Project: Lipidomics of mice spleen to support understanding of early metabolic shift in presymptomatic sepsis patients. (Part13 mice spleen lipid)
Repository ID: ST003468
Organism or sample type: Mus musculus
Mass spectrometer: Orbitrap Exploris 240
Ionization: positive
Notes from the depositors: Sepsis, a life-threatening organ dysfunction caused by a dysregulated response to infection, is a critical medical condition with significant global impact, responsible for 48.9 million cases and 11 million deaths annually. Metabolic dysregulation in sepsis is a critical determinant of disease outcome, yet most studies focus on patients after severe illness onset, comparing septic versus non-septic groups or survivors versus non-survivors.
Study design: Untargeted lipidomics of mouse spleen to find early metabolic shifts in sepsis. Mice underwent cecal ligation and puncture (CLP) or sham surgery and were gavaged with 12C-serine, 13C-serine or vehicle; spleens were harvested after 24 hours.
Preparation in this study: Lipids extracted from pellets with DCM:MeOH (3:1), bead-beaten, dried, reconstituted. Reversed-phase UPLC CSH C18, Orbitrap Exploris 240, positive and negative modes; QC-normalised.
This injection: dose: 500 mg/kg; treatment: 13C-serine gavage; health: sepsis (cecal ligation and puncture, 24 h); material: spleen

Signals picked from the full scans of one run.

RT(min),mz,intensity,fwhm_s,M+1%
8.06,879.283,9.8e5,8,-
8.06,285.010,8.8e5,8,-
8.06,225.043,5.9e5,9,-
8.06,744.259,4.1e5,5,-
8.06,892.295,3.9e5,11,-
8.06,910.250,3.9e5,8,-
8.06,703.215,2.4e5,17,-
8.07,878.283,1.1e6,8,-
8.07,833.225,9.8e5,7,71
8.07,308.026,7.5e5,8,-
8.07,445.120,6.9e5,8,-
8.07,930.208,4.5e5,6,-
8.07,288.922,3.7e5,7,-
8.08,965.297,1.6e6,12,-
8.08,769.548,9.5e5,7,-
8.08,906.314,5.9e5,6,-
8.08,554.176,4.5e5,8,-
8.08,893.299,4.2e5,7,-
8.08,760.201,3.2e5,12,-
8.09,761.203,3.0e5,11,-
8.12,796.584,1.2e6,9,58
8.12,788.518,1.0e6,9,53
8.12,906.607,6.2e5,8,-
8.12,804.489,4.9e5,8,-
8.12,836.607,3.6e5,8,-
8.12,850.489,2.7e5,3,-
8.12,432.280,2.6e5,5,-
8.12,528.411,2.5e5,8,-
8.12,304.300,2.4e5,60,-
8.13,839.627,4.0e5,5,-
8.13,702.212,3.9e5,13,-
8.13,872.472,3.2e5,5,-
8.13,344.228,2.1e5,31,-
8.13,630.193,1.8e5,20,-
8.15,692.559,1.2e6,9,39
8.16,819.192,1.5e6,8,48
8.16,745.152,5.9e5,6,72
8.16,751.601,2.0e5,5,-
8.17,866.246,3.7e5,8,84
8.17,879.242,3.6e5,6,-
8.17,757.625,2.6e5,7,-
8.17,746.259,1.6e5,6,-
8.18,818.194,1.6e6,9,-
8.18,791.570,6.0e5,8,-
8.18,893.255,2.6e5,7,-
8.18,749.573,1.7e5,4,-
8.19,738.504,4.1e5,8,42
8.19,840.587,3.6e5,10,56
8.19,832.581,3.1e5,10,-
8.20,937.571,1.7e5,11,-
8.21,806.567,1.0e6,12,54
8.21,1165.138,5.3e5,8,97
8.22,792.553,1.8e6,9,50
8.22,788.558,4.8e5,9,54
8.24,1164.137,4.1e5,9,-
8.24,222.113,2.1e5,60,-
8.24,830.566,1.8e5,7,-
8.24,758.222,1.6e5,18,-
8.25,1220.199,2.9e5,9,118
8.25,1168.134,2.3e5,9,40
8.25,822.541,2.1e5,10,-
8.27,804.264,1.0e6,8,71
8.27,821.617,4.7e5,11,49
8.27,1104.171,4.0e5,7,-
8.27,792.492,3.8e5,8,39
8.27,1106.170,3.7e5,9,58
8.27,242.121,1.9e5,58,-
8.28,741.195,9.9e5,9,-
8.28,742.196,8.6e5,8,73
8.28,371.240,4.8e5,17,23
8.28,832.295,2.1e5,8,79
8.28,832.477,1.8e5,7,61
8.28,916.432,1.6e5,7,-
8.29,770.510,1.5e6,9,52
8.29,786.476,5.6e5,8,48
8.29,797.162,1.9e5,10,-
8.30,818.279,5.3e5,11,77
8.30,1105.171,3.5e5,9,-
8.30,854.461,3.2e5,9,52
8.33,910.218,6.3e5,8,84
8.33,940.230,1.7e5,8,-
8.33,914.203,1.7e5,11,57
8.33,546.486,1.7e5,8,39
8.35,968.268,1.9e5,3,-
8.35,506.493,1.8e5,9,42
8.36,700.235,1.2e6,9,69
8.36,524.504,2.4e5,9,39
8.36,969.259,1.9e5,9,-
8.37,792.591,1.1e6,16,-
8.37,860.617,4.7e5,13,59
8.37,970.255,2.0e5,9,50
8.43,836.197,2.1e5,12,81
8.45,814.560,1.4e6,10,49
8.45,778.538,4.7e5,9,52
8.46,838.560,5.6e5,10,55
8.47,638.270,9.5e5,8,61
8.48,764.520,2.5e5,10,47
8.49,718.575,1.7e6,27,42
8.49,702.211,2.3e5,9,70
8.51,852.250,2.2e5,11,-
